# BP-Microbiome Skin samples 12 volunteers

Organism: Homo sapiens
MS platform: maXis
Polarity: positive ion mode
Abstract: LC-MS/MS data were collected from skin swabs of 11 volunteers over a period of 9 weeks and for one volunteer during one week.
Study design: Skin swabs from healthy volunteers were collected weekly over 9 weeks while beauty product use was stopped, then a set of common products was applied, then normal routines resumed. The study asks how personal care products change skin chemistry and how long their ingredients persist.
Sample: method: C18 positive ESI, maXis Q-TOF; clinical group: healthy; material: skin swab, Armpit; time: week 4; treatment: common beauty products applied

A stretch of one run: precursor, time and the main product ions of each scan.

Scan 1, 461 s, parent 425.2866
	116.116 14
	133.088 15
	162.995 9
	164.035 14
	165.164 4
	184.073 15
	185.124 14
	187.153 12
	189.006 16
	196.123 16
	229.198 17
	232.123 13
	237.016 10
	244.853 9
	300.825 12
	304.734 11
	322.303 13
	322.364 13
	324.334 24
	325.197 18
	325.383 7
	328.856 11
	342.112 20
	348.967 7
	367.286 13
	375.777 19
	406.323 12
	412.945 17
	423.273 18
	425.288 100

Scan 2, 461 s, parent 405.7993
	81.036 65
	115.110 39
	117.090 41
	128.117 42
	149.070 41
	154.021 49
	155.994 28
	171.074 45
	171.137 36
	173.153 100
	174.156 26
	175.128 39
	177.115 47
	195.122 36
	195.914 17
	214.150 22
	237.117 41
	251.016 48
	311.226 34
	347.098 41
	348.837 26
	367.293 51
	389.247 39
	391.093 59
	391.342 33
	391.655 21

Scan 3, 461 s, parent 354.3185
	77.004 17
	96.922 14
	97.047 19
	97.098 11
	99.063 26
	111.059 13
	113.077 20
	132.982 14
	141.150 14
	147.087 17
	162.047 13
	164.932 17
	199.023 9
	201.985 10
	231.170 4
	299.008 6
	303.261 10
	310.315 7
	313.283 19
	314.295 16
	315.286 12
	315.985 22
	324.315 12
	326.205 9
	327.995 18
	331.302 100
	332.309 15
	333.294 19
	335.210 4
	349.316 16
	350.320 10
	354.320 59

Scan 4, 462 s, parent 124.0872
	108.079 2
	124.086 100

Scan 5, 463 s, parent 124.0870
	123.092 18
	123.900 12
	124.036 31
	124.087 100

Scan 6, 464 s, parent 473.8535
	99.082 39
	102.101 40
	115.073 50
	117.093 100
	132.877 31
	133.087 32
	157.121 67
	162.045 30
	175.125 39
	177.165 32
	189.162 25
	191.089 23
	204.760 32
	215.165 53
	216.169 53
	231.158 29
	233.174 43
	241.011 33
	280.907 30
	311.172 23
	328.287 21
	353.265 22
	375.210 27
	389.283 26
	390.295 19
	407.317 25
	413.252 29
	414.380 22
	429.290 20
	454.332 27
	471.328 66
	471.362 56
	472.335 53

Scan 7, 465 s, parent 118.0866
	117.907 14
	118.060 14
	118.086 100
	118.164 5

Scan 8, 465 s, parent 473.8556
	81.031 29
	85.922 21
	99.079 44
	100.096 34
	115.075 31
	117.092 45
	140.070 24
	157.094 32
	157.120 100
	158.124 22
	159.135 22
	162.060 19
	175.136 23
	177.120 22
	179.147 17
	196.864 26
	215.166 59
	231.061 18
	233.176 34
	235.161 29
	241.088 20
	273.201 18
	290.154 20
	291.228 33
	343.312 17
	357.135 17
	362.793 22
	363.164 18
	371.236 25
	403.315 21
	405.285 18
	407.303 23
	415.246 23
	429.273 18
	431.315 30
	471.367 100

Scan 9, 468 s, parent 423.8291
	81.030 19
	85.102 8
	89.064 17
	101.095 12
	106.855 9
	115.068 11
	115.112 100
	116.116 15
	117.090 93
	119.091 8
	159.137 8
	173.154 78
	175.133 47
	185.133 34
	193.139 8
	195.125 16
	214.154 9
	215.125 10
	231.196 24
	233.174 12
	243.176 9
	251.185 10
	289.236 15
	291.214 8
	301.719 8
	311.217 8
	324.315 8
	348.306 8
	349.258 12
	369.256 13
	371.242 10
	387.280 12
	402.130 9
	405.321 8
	405.351 10

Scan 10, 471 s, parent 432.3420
	81.030 46
	99.083 13
	115.113 73
	116.117 12
	117.091 69
	145.052 11
	145.124 16
	159.138 11
	173.153 100
	174.156 21
	175.134 28
	176.003 12
	177.131 13
	185.136 40
	192.162 13
	193.142 17
	213.932 15
	214.155 58
	231.196 31
	232.196 15
	233.176 21
	243.182 14
	255.154 20
	261.205 14
	272.193 17
	291.219 40
	292.223 13
	311.215 18
	347.278 25
	357.282 13
	387.269 12
	389.250 14
	405.312 21
	423.842 12
	430.426 13

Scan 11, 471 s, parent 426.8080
	81.031 42
	82.032 13
	101.094 22
	115.072 12
	115.111 94
	117.092 89
	118.097 11
	145.124 11
	173.153 100
	174.157 27
	175.136 20
	176.137 19
	185.137 14
	186.140 11
	206.836 11
	214.152 19
	231.195 40
	233.181 11
	234.183 11
	272.201 14
	289.237 11
	292.223 11
	301.218 13
	312.212 11
	317.202 13
	324.327 13
	325.340 11
	325.372 11
	347.276 13
	350.268 11
	367.262 14
	369.269 11
	371.240 16
	387.275 17
	425.295 11

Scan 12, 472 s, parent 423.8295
	81.032 30
	99.116 13
	101.095 10
	115.073 7
	115.112 81
	116.115 10
	117.091 100
	118.095 12
	119.091 7
	133.088 12
	151.097 10
	154.093 7
	166.129 10
	172.996 7
	173.153 81
	174.162 10
	175.133 26
	185.132 34
	195.121 38
	196.084 7
	196.125 7
	214.159 8
	231.196 34
	233.173 25
	251.189 8
	289.237 11
	290.235 8
	291.217 14
	292.216 7
	365.288 7
	367.269 9
	405.360 30
	406.360 9
	407.304 11
	415.704 8

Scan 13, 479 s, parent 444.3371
	84.031 8
	101.094 12
	115.075 9
	115.112 33
	116.117 18
	117.090 100
	128.956 17
	138.113 14
	160.087 10
	160.105 8
	162.022 10
	166.121 8
	173.119 9
	173.154 31
	174.156 10
	175.133 55
	176.138 22
	195.114 12
	195.147 15
	199.119 9
	232.190 14
	233.175 45
	234.177 18
	251.183 9
	271.011 10
	281.250 8
	291.213 16
	292.214 9
	318.028 10
	344.783 8
	355.301 10
	375.981 8
	415.247 9
	424.415 10
	427.184 8
	442.362 10

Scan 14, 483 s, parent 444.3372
	87.044 4
	95.998 5
	99.079 8
	107.061 4
	108.084 9
	115.075 12
	115.111 65
	116.111 4
	117.091 100
	118.095 7
	133.088 5
	135.103 4
	137.105 5
	166.134 4
	173.154 49
	174.156 14
	175.133 65
	176.136 7
	231.199 4
	232.184 4
	233.175 49
	234.182 7
	291.215 18
	293.230 4
	309.235 13
	310.231 4
	367.272 7
	407.306 7
	425.311 5

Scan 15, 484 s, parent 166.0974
	103.053 14
	106.037 6
	120.080 16
	124.087 79
	125.073 19
	126.024 9
	148.085 30
	149.112 18
	150.085 14
	166.100 100

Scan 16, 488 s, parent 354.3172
	89.041 12
	110.921 14
	111.030 4
	111.059 20
	129.073 24
	131.086 18
	141.115 14
	147.087 16
	158.966 18
	177.094 13
	180.087 22
	200.859 11
	207.892 12
	213.141 18
	216.934 22
	227.177 5
	230.137 18
	244.153 18
	245.223 16
	249.189 21
	281.250 27
	295.286 19
	297.199 16
	307.042 14
	313.289 19
	314.183 21
	331.302 100
	332.310 21
	333.309 21
	334.969 21
	354.315 62

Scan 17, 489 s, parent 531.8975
	81.032 24
	98.076 21
	99.082 89
	100.082 19
	101.096 23
	115.074 66
	117.091 42
	118.099 18
	134.119 19
	157.122 60
	158.118 20
	175.137 23
	177.109 21
	184.886 23
	206.136 27
	208.900 17
	215.166 34
	233.171 23
	273.203 30
	291.952 20
	314.204 17
	317.301 22
	326.808 19
	353.180 17
	370.922 23
	395.011 18
	407.283 21
	411.273 21
	455.363 23
	471.267 18
	487.321 19
	495.331 18
	495.836 19
	527.068 21
	529.352 22
	529.404 100

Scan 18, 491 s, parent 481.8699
	81.031 49
	99.084 10
	101.098 15
	114.132 10
	115.112 67
	117.091 100
	131.104 11
	134.117 11
	135.125 11
	145.119 13
	173.154 91
	174.158 12
	175.134 33
	185.131 15
	186.126 12
	189.146 13
	194.141 12
	203.163 14
	210.171 11
	214.153 29
	231.197 64
	233.174 45
	239.152 12
	243.177 10
	269.713 11
	270.971 11
	272.190 12
	291.215 16
	298.740 11
	349.262 11
	369.266 11
	388.287 10
	397.048 11
	463.361 24
	463.400 27
	464.402 11

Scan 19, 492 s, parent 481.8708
	81.032 21
	99.083 9
	101.095 21
	115.073 26
	115.112 100
	116.116 16
	117.091 84
	133.086 10
	173.154 94
	174.154 20
	175.133 47
	185.135 24
	214.155 30
	231.196 59
	232.202 11
	233.173 27
	234.189 11
	239.148 7
	249.203 16
	270.224 10
	272.197 10
	289.233 15
	290.244 8
	291.214 13
	347.282 9
	349.258 12
	369.263 9
	387.267 11
	405.327 14
	429.284 12
	445.309 8
	463.354 10
	463.399 30
	464.402 12

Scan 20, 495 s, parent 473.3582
	99.079 8
	101.096 6
	108.087 4
	115.074 20
	115.112 62
	116.116 6
	117.091 100
	118.095 18
	159.139 5
	173.154 31
	174.153 6
	175.133 72
	176.136 5
	231.163 7
	233.174 27
	234.177 6
	236.187 4
	291.217 11
	309.223 6
	349.260 4
	367.270 4
	407.296 6
	471.323 5

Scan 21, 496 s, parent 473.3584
	99.080 7
	101.095 13
	115.074 12
	115.111 80
	117.091 100
	118.095 7
	137.105 5
	157.124 5
	173.153 26
	174.153 8
	175.134 54
	176.136 8
	233.175 27
	234.177 5
	251.187 4
	291.216 15
	309.248 5

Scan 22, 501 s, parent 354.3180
	97.102 18
	99.027 18
	99.059 16
	111.113 20
	113.080 21
	117.073 59
	131.093 18
	141.105 13
	170.064 9
	217.118 21
	225.081 24
	226.946 21
	226.985 12
	251.271 18
	284.295 24
	288.835 13
	295.279 19
	295.898 13
	296.134 11
	297.120 25
	313.295 49
	314.309 23
	315.802 21
	326.338 15
	330.863 10
	331.300 71
	332.308 35
	332.681 7
	338.336 20
	351.258 19
	354.318 100

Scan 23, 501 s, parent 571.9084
	81.030 16
	99.080 80
	101.095 26
	115.078 14
	117.091 22
	157.122 100
	158.126 28
	159.137 17
	175.132 25
	177.119 25
	206.138 82
	215.163 62
	233.174 40
	235.160 97
	264.179 26
	273.205 14
	291.220 13
	293.201 14
	293.701 19
	322.221 14
	322.726 14
	331.244 19
	349.260 15
	371.239 16
	560.918 12
	563.394 27
	563.905 12
	564.395 15
	569.436 14
	569.937 16
	571.907 65

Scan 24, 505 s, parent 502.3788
	99.078 6
	101.098 6
	108.088 7
	109.098 7
	115.076 20
	115.112 84
	117.091 100
	118.091 13
	137.105 6
	140.148 7
	145.045 6
	157.128 6
	166.129 6
	173.121 10
	173.154 57
	174.117 6
	174.155 19
	175.133 75
	176.138 9
	195.147 7
	203.156 7
	233.173 36
	234.176 10
	235.180 11
	291.218 15
	303.133 6
	349.268 10
	350.256 8
	407.301 6
	425.309 6
	447.343 6
	465.343 6
	466.330 6
	483.357 6
	485.344 6
	500.392 10

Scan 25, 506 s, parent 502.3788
	99.079 9
	101.095 5
	108.083 5
	115.074 11
	115.112 43
	117.090 100
	166.127 4
	173.153 46
	175.133 58
	176.137 10
	231.200 5
	233.174 23
	234.178 5
	291.212 9
	349.258 7

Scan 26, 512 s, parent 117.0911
	116.066 82
	116.970 100
	117.090 61

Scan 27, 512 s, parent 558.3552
	90.055 10
	101.055 11
	118.084 13
	147.065 11
	184.883 12
	185.138 10
	197.132 10
	204.985 11
	215.166 10
	221.138 16
	225.869 10
	231.195 13
	234.172 11
	235.155 15
	249.067 10
	251.157 11
	273.165 10
	300.288 11
	306.134 14
	319.749 10
	331.251 10
	493.285 17
	517.053 14
	519.895 9
	524.359 100
	524.497 11
	524.859 86
	525.357 57
	525.854 21
	527.378 10
	530.333 12
	531.339 14
	538.843 25
	539.273 9
	541.819 10
	556.704 15

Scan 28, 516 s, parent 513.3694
	76.901 27
	99.088 27
	115.079 25
	115.111 100
	116.116 24
	117.090 64
	161.138 32
	172.993 25
	173.017 30
	173.151 78
	175.131 28
	176.871 26
	177.962 45
	184.892 27
	185.134 53
	214.158 32
	227.192 25
	231.195 67
	233.177 28
	240.884 25
	243.179 25
	269.721 33
	300.798 27
	301.149 29
	312.219 26
	331.207 25
	350.261 29
	371.243 27
	383.726 37
	385.800 29
	429.282 60
	430.287 37
	448.727 25
	464.379 32
	465.335 27
	510.326 24

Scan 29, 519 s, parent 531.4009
	99.082 5
	101.096 10
	115.075 19
	115.111 69
	116.116 8
	117.091 100
	118.096 8
	135.103 5
	173.154 57
	174.155 8
	175.133 70
	176.140 10
	231.196 6
	233.174 49
	234.177 8
	291.219 11
	292.216 5
	309.227 5
	349.256 7

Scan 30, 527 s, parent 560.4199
	99.083 14
	101.094 13
	101.107 9
	108.083 8
	115.077 8
	115.112 71
	117.091 100
	117.111 8
	137.106 8
	137.868 8
	145.125 9
	157.120 11
	159.135 9
	173.152 72
	174.157 18
	175.134 39
	176.139 17
	176.153 8
	189.989 7
	231.158 10
	231.192 14
	232.183 7
	233.174 38
	234.174 11
	280.691 10
	289.251 8
	291.218 17
	309.216 8
	332.257 7
	349.260 11
	483.355 13
	516.818 8
	524.382 7
	550.880 8
	557.446 16
	558.433 8
